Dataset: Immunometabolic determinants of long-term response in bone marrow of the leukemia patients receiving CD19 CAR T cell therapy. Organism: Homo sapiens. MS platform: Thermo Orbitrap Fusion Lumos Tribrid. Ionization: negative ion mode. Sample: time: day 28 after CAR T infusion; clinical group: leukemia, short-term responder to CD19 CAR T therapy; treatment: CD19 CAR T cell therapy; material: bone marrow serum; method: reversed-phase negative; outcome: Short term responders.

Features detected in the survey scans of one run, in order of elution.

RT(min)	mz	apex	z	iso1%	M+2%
1.37	163.061	7.3e5	-	-	-
1.37	112.040	6.9e5	-	-	-
1.37	195.045	6.0e5	-	-	-
1.37	458.134	4.9e5	-	-	-
1.37	459.134	4.9e5	-	-	-
1.37	711.047	4.6e5	1	32	-
1.37	416.140	4.1e5	-	-	-
1.37	190.018	4.0e5	-	-	-
1.37	329.030	3.7e5	-	-	-
1.37	518.088	3.6e5	-	-	-
1.37	569.085	3.4e5	-	-	-
1.37	985.080	3.1e5	-	-	-
1.37	690.068	2.9e5	1	32	-
1.37	526.026	2.5e5	-	-	-
1.37	380.009	2.4e5	-	-	-
1.37	366.985	2.3e5	-	-	-
1.37	307.026	2.1e5	-	-	-
1.37	132.923	1.9e5	-	-	-
1.38	124.122	5.5e5	-	-	-
1.38	265.031	3.5e5	-	-	-
1.38	367.998	3.1e5	-	-	-
1.38	390.966	1.9e5	-	-	-
1.38	514.068	1.9e5	-	-	-
1.39	410.970	1.4e6	1	14	-
1.39	452.936	1.3e6	1	29	10
1.39	711.001	1.1e6	1	46	27
1.39	372.997	6.6e5	-	-	-
1.39	373.996	6.4e5	-	-	-
1.39	688.023	5.7e5	-	-	-
1.39	687.024	5.1e5	-	-	-
1.39	698.010	4.4e5	-	-	-
1.39	442.980	4.4e5	1	20	-
1.39	432.968	3.8e5	-	-	-
1.39	606.075	3.7e5	1	23	-
1.39	710.005	3.1e5	-	-	-
1.39	682.004	2.6e5	-	-	-
1.39	267.110	2.5e5	-	-	-
1.39	709.006	2.3e5	-	-	-
1.39	114.934	2.2e5	-	-	-
1.39	451.941	2.2e5	-	-	-
1.40	719.995	1.1e6	1	30	14
1.40	157.901	8.1e5	-	-	-
1.40	714.008	6.6e5	1	32	18
1.40	154.996	3.6e5	-	-	-
1.40	741.977	3.5e5	-	-	-
1.40	727.997	3.0e5	-	-	-
1.40	750.993	2.9e5	1	37	-
1.40	453.993	2.6e5	-	-	-
1.40	197.007	2.0e5	-	-	-
1.41	144.967	6.0e5	-	-	-
1.41	474.918	2.6e5	1	35	-
1.41	484.991	2.4e5	-	-	-
1.41	146.964	2.3e5	-	-	-
1.41	673.231	2.2e5	-	-	-
1.42	285.989	4.3e5	-	-	-
1.42	217.083	4.3e5	-	-	-
1.42	128.035	2.0e5	-	-	-
1.42	184.098	2.0e5	-	-	-
1.43	579.070	9.3e5	1	23	-
1.43	726.996	8.4e5	-	-	-
1.43	117.929	5.6e5	-	-	-
1.43	153.869	5.6e5	-	-	-
1.43	735.990	5.2e5	1	35	-
1.43	166.018	4.1e5	-	-	-
1.43	704.018	3.7e5	-	-	-
1.43	155.866	3.4e5	-	-	-
1.43	703.018	3.1e5	-	-	-
1.43	187.109	2.7e5	-	-	-
1.43	766.988	2.5e5	1	44	-
1.43	726.000	2.0e5	-	-	-
1.44	146.082	7.4e5	-	-	-
1.44	448.947	7.0e5	1	20	50
1.44	426.965	6.8e5	1	23	34
1.44	153.031	6.2e5	-	-	-
1.44	157.863	5.4e5	-	-	-
1.44	164.836	5.1e5	-	-	-
1.44	323.029	5.0e5	-	-	-
1.44	388.992	3.9e5	-	-	-
1.44	127.870	3.0e5	-	-	-
1.45	207.837	1.3e6	-	-	-
1.45	205.840	1.2e6	-	-	-
1.45	257.819	1.2e6	-	-	-
1.45	201.802	7.8e5	-	-	-
1.45	295.005	7.7e5	-	-	-
1.45	235.926	7.1e5	-	-	-
1.45	215.868	4.3e5	-	-	-
1.45	183.848	4.0e5	-	-	-
1.45	389.992	4.0e5	-	-	-
1.45	228.846	3.8e5	-	-	-
1.45	193.816	3.8e5	-	-	-
1.45	351.057	3.7e5	-	-	-
1.45	209.834	3.7e5	-	-	-
1.45	761.001	3.7e5	1	38	22
1.45	458.975	3.5e5	-	-	-
1.45	225.897	3.4e5	-	-	-
1.45	219.845	3.4e5	-	-	-
1.45	174.956	2.9e5	-	-	-
1.45	217.866	2.8e5	-	-	-
1.45	230.843	2.8e5	-	-	-
1.45	179.841	2.6e5	-	-	-
1.45	177.845	2.3e5	-	-	-
1.45	221.843	2.3e5	-	-	-
1.45	207.931	2.1e5	-	-	-
1.45	188.908	2.0e5	-	-	-
1.45	303.921	1.9e5	-	-	-
1.46	255.822	1.1e6	-	-	-
1.46	198.936	5.4e5	-	-	-
1.46	259.816	4.3e5	-	-	-
1.46	278.828	2.2e5	-	-	-
1.46	145.931	2.0e5	-	-	-
1.47	543.021	1.2e6	1	25	12
1.47	235.009	9.1e5	-	-	-
1.47	116.035	7.0e5	-	-	-
1.47	481.094	6.8e5	-	-	-
1.47	580.998	5.8e5	-	-	-
1.47	226.977	5.7e5	-	-	-
1.47	414.990	5.1e5	-	-	-
1.47	245.078	4.4e5	-	-	-
1.47	329.860	2.1e5	-	-	-
1.48	565.004	1.0e6	-	-	-
1.48	727.044	8.4e5	1	32	-
1.48	459.112	7.0e5	1	16	-
1.48	166.014	5.8e5	-	-	-
1.48	502.033	5.1e5	-	-	-
1.48	649.123	4.6e5	-	-	-
1.48	536.038	4.6e5	-	-	-
1.48	711.050	3.3e5	1	37	-
1.48	591.966	3.2e5	-	-	-
1.48	512.023	2.9e5	-	-	-
1.48	563.010	2.3e5	-	-	-
1.48	264.952	2.3e5	-	-	-
1.48	426.944	2.3e5	-	-	-
1.48	358.047	2.2e5	-	-	-
1.48	521.039	2.1e5	-	-	-
1.49	525.060	1.1e6	-	-	-
1.49	454.203	1.0e6	-	-	-
1.49	705.063	9.6e5	1	25	-
1.49	254.982	8.9e5	-	-	-
1.49	541.025	7.3e5	1	38	-
1.49	373.006	5.8e5	-	-	-
1.49	737.052	5.6e5	-	-	-
1.49	248.936	5.3e5	-	-	-
1.49	535.039	5.0e5	-	-	-
1.49	501.033	4.3e5	-	-	-
1.49	424.946	4.1e5	-	-	-
1.49	456.957	3.9e5	-	-	-
1.49	724.017	3.9e5	-	-	-
1.49	165.006	3.5e5	-	-	-
1.49	434.974	3.1e5	-	-	-
1.49	257.016	3.1e5	-	-	-
1.49	419.002	2.7e5	-	-	-
1.49	178.296	2.4e5	-	-	-
1.49	318.980	2.2e5	-	-	-
1.49	454.018	2.2e5	-	-	-
1.50	477.993	1.3e6	-	-	-
1.50	313.043	1.1e6	-	-	-
1.50	399.996	1.1e6	1	20	-
1.50	286.175	1.0e6	-	-	-
1.50	124.122	8.8e5	-	-	-
1.50	101.024	6.3e5	-	-	-
1.50	174.041	5.4e5	-	-	-
1.50	286.970	5.1e5	-	-	-
1.50	373.026	4.7e5	-	-	-
1.50	384.932	4.2e5	-	-	-
1.50	412.984	4.1e5	-	-	-
1.50	476.185	4.0e5	-	-	-
1.50	379.013	3.9e5	-	-	-
1.50	389.006	3.3e5	-	-	-
1.50	345.941	2.9e5	-	-	-
1.50	382.932	2.8e5	-	-	-
1.50	278.125	2.7e5	-	-	-
1.50	381.933	2.6e5	-	-	-
1.50	341.005	2.6e5	-	-	-
1.50	378.934	2.3e5	-	-	-
1.50	300.937	2.1e5	-	-	-
1.50	196.143	1.9e5	-	-	-
1.50	403.955	1.9e5	-	-	-
1.51	133.051	1.2e6	-	-	-
1.51	224.023	4.6e5	-	-	-
1.51	306.938	4.2e5	-	-	-
1.51	187.042	3.9e5	-	-	-
1.51	155.952	3.5e5	-	-	-
1.51	421.978	3.1e5	-	-	-
1.51	188.950	2.5e5	-	-	-
1.51	423.037	2.5e5	-	-	-
1.51	228.916	2.3e5	-	-	-
1.51	304.935	2.1e5	-	-	-
1.51	257.028	2.0e5	-	-	-
1.51	269.879	2.0e5	-	-	-
1.52	157.012	1.4e6	-	-	-
1.52	213.889	1.3e6	-	-	-
1.52	374.993	1.2e6	-	-	-
1.52	268.978	1.2e6	-	-	-
1.52	257.819	1.1e6	-	-	-
1.52	255.822	1.1e6	-	-	-
1.52	334.987	8.9e5	-	-	-
1.52	215.886	8.9e5	-	-	-
1.52	157.863	8.5e5	-	-	-
1.52	125.873	6.0e5	-	-	-
1.52	242.979	5.7e5	-	-	-
1.52	269.088	5.4e5	-	-	-
1.52	159.860	5.2e5	-	-	-
1.52	203.014	5.0e5	-	-	-
1.52	263.009	4.6e5	-	-	-
1.52	127.870	4.3e5	-	-	-
1.52	447.015	3.3e5	-	-	-
1.52	234.915	2.9e5	-	-	-
1.52	187.978	2.7e5	-	-	-
1.52	171.947	2.5e5	-	-	-
1.52	232.976	2.4e5	-	-	-
1.52	307.035	2.4e5	-	-	-
1.52	229.972	2.4e5	-	-	-
1.52	232.914	1.9e5	-	-	-
1.53	146.983	1.3e6	-	-	-
1.53	162.839	7.4e5	-	-	-
1.53	160.842	7.4e5	-	-	-
1.53	147.030	7.3e5	-	-	-
1.53	148.980	4.7e5	-	-	-
1.53	215.033	4.2e5	-	-	-
1.53	114.027	4.0e5	-	-	-
1.53	258.949	3.6e5	-	-	-
1.53	401.954	2.3e5	-	-	-
1.53	178.921	2.2e5	-	-	-
1.54	385.055	9.9e5	-	-	-
1.54	196.957	4.2e5	-	-	-
1.54	319.910	3.5e5	-	-	-
1.54	151.007	3.4e5	-	-	-
1.54	233.947	2.7e5	-	-	-
1.54	407.037	1.9e5	-	-	-
1.55	328.993	1.1e6	1	14	-
1.55	349.989	1.1e6	1	13	-
1.55	562.029	1.1e6	1	23	-
1.55	307.059	9.6e5	-	-	-
1.55	175.025	8.6e5	-	-	-
1.55	112.015	7.1e5	-	-	-
1.55	253.004	7.0e5	-	-	-
1.55	359.970	5.3e5	-	-	-
1.55	274.985	5.0e5	-	-	-
1.55	337.988	4.7e5	-	-	-
1.55	393.059	3.0e5	-	-	-
1.55	363.073	2.8e5	-	-	-
1.55	329.040	2.8e5	-	-	-
1.55	609.022	2.6e5	1	31	-
1.55	584.014	2.1e5	-	-	-
1.55	415.985	2.0e5	-	-	-
1.56	283.933	1.1e6	-	-	-
1.56	587.040	9.0e5	1	24	12
1.56	553.034	5.0e5	1	28	-
1.56	457.043	4.8e5	-	-	-
1.56	530.056	4.1e5	-	-	-
1.56	509.118	3.7e5	1	20	-
1.56	529.057	3.7e5	-	-	-
1.56	749.086	2.7e5	1	39	-
1.56	255.001	2.3e5	-	-	-
1.56	565.057	2.2e5	-	-	-
1.56	322.925	2.1e5	-	-	-
1.56	487.972	2.0e5	-	-	-
1.57	188.980	1.2e6	-	-	-
1.57	465.991	1.0e6	1	23	-
1.57	112.015	8.8e5	-	-	-
1.57	177.034	7.4e5	-	-	-
1.57	217.027	5.7e5	-	-	-
1.57	176.028	5.1e5	-	-	-
1.57	631.114	5.0e5	1	23	-
1.57	151.055	3.6e5	-	-	-
1.57	456.009	3.5e5	-	-	-
1.57	132.038	3.3e5	-	-	-
1.57	662.043	2.6e5	1	46	-
1.57	684.025	2.6e5	1	27	-
1.57	345.964	2.3e5	-	-	-
1.57	203.966	2.3e5	-	-	-
1.57	442.013	2.0e5	-	-	-
1.58	461.966	9.3e5	1	19	-
1.58	456.996	8.0e5	1	18	-
1.58	314.994	7.5e5	-	-	-
1.58	452.971	7.1e5	1	16	-
1.58	627.089	6.8e5	-	-	-
1.58	294.970	5.8e5	-	-	-
1.58	136.892	5.4e5	-	-	-
1.58	184.955	5.2e5	-	-	-
1.58	412.073	4.3e5	-	-	-
1.58	558.004	3.9e5	-	-	-
1.58	583.015	3.4e5	-	-	-
1.58	316.952	3.4e5	-	-	-
1.58	658.018	3.0e5	1	31	-
1.58	263.032	3.0e5	-	-	-
1.58	680.001	3.0e5	-	-	-
1.58	451.984	2.5e5	-	-	-
1.58	324.968	2.4e5	-	-	-
1.58	745.062	2.3e5	1	45	-
1.58	196.044	2.3e5	-	-	-
1.58	526.032	2.0e5	-	-	-
1.59	431.036	1.3e6	1	12	-
1.59	554.123	3.5e5	1	22	-
1.59	572.280	3.0e5	-	-	-
1.59	623.063	2.7e5	-	-	-
1.59	293.012	2.1e5	-	-	-
1.60	426.964	4.0e5	-	-	-
1.60	310.969	3.7e5	-	-	-
1.60	285.930	3.5e5	-	-	-
1.60	457.941	2.5e5	-	-	-
1.60	280.989	2.3e5	-	-	-
1.60	290.945	2.1e5	-	-	-
1.60	448.946	2.1e5	-	-	-
1.61	173.009	6.2e5	-	-	-
1.61	435.959	5.7e5	1	21	-
1.61	285.014	3.7e5	-	-	-
1.61	330.973	3.6e5	-	-	-
1.61	191.028	3.4e5	-	-	-
1.61	453.018	3.4e5	-	-	-
1.61	326.947	2.2e5	-	-	-
1.61	549.009	2.1e5	-	-	-
1.62	289.937	9.2e5	-	-	-
1.62	256.972	7.2e5	-	-	-
1.62	305.018	7.1e5	-	-	-
1.62	279.908	5.8e5	-	-	-
1.62	252.947	3.9e5	-	-	-
1.62	427.011	3.5e5	-	-	-
1.62	213.002	3.3e5	-	-	-
1.62	248.978	3.2e5	-	-	-
1.62	100.934	2.9e5	-	-	-
1.62	483.947	2.5e5	-	-	-
1.62	122.894	2.4e5	-	-	-
1.62	281.905	2.4e5	-	-	-
1.63	611.145	5.9e5	-	-	-
1.63	321.907	2.4e5	-	-	-
1.63	270.959	2.1e5	-	-	-
1.64	160.842	3.1e5	-	-	-
1.65	289.068	1.4e6	-	-	-
1.65	429.030	1.2e6	1	26	-
1.65	238.025	1.2e6	1	10	33
1.65	334.005	8.9e5	-	-	-
1.65	425.005	8.1e5	1	18	-
1.65	129.019	5.6e5	-	-	-
1.65	346.069	4.5e5	-	-	-
1.65	579.070	3.7e5	-	-	-
1.65	516.074	3.7e5	-	-	-
1.65	405.105	3.3e5	-	-	-
1.65	333.094	3.1e5	-	-	-
1.65	389.050	2.7e5	-	-	-
1.65	342.044	2.7e5	-	-	-
1.65	441.081	2.6e5	-	-	-
1.65	300.016	2.5e5	-	-	-
1.65	420.083	2.3e5	-	-	-
1.65	311.050	2.2e5	-	-	-
1.66	279.060	1.2e6	-	-	-
1.66	185.994	9.4e5	-	-	-
1.66	196.023	7.4e5	1	7	-
1.66	371.036	6.1e5	-	-	-
1.66	202.049	4.3e5	-	-	-
1.66	469.073	4.1e5	-	-	-
1.66	286.175	3.6e5	-	-	-
1.66	543.094	3.4e5	-	-	-
1.66	247.985	3.3e5	-	-	-
1.66	227.961	3.2e5	-	-	-
1.66	235.968	3.0e5	-	-	-
1.66	187.991	2.8e5	-	-	-
1.66	408.026	2.5e5	-	-	-
1.66	188.002	2.1e5	-	-	-
1.66	316.042	1.9e5	-	-	-
1.66	133.051	1.9e5	-	-	-
1.67	130.051	2.1e5	-	-	-
1.68	290.874	4.4e5	-	-	-
1.68	288.877	4.4e5	-	-	-
1.69	478.922	6.7e5	-	-	-
1.69	384.935	6.4e5	-	-	-
1.69	382.940	5.7e5	-	-	-
1.69	402.899	4.4e5	-	-	-
1.69	538.874	3.8e5	-	-	-
1.69	160.062	3.5e5	-	-	-
1.69	212.911	3.1e5	-	-	-
1.69	410.935	2.9e5	-	-	-
1.69	507.876	2.3e5	-	-	-
1.69	334.911	2.2e5	-	-	-
1.69	152.978	2.2e5	-	-	-
1.69	411.894	2.0e5	-	-	-
1.70	266.924	3.4e5	-	-	-
1.70	180.973	3.3e5	-	-	-
1.70	351.843	3.2e5	-	-	-
1.70	333.839	2.1e5	-	-	-
1.70	309.901	2.1e5	-	-	-
1.70	353.840	2.0e5	-	-	-
1.71	225.897	3.9e5	-	-	-
1.71	172.937	3.6e5	-	-	-
1.71	188.057	3.2e5	-	-	-
1.71	231.885	2.0e5	-	-	-
1.72	160.842	5.9e5	-	-	-
1.72	205.840	4.4e5	-	-	-
1.72	188.908	4.3e5	-	-	-
1.72	145.931	3.4e5	-	-	-
1.72	196.941	2.5e5	-	-	-
1.73	273.827	1.3e6	1	4	96
1.73	112.990	1.2e6	-	-	-
1.73	257.819	8.4e5	-	-	-
1.73	162.839	5.9e5	-	-	-
1.73	174.956	5.4e5	-	-	-
1.73	170.942	3.9e5	-	-	-
1.73	277.821	3.8e5	-	-	-
1.73	207.837	3.8e5	-	-	-
1.73	207.931	3.7e5	-	-	-
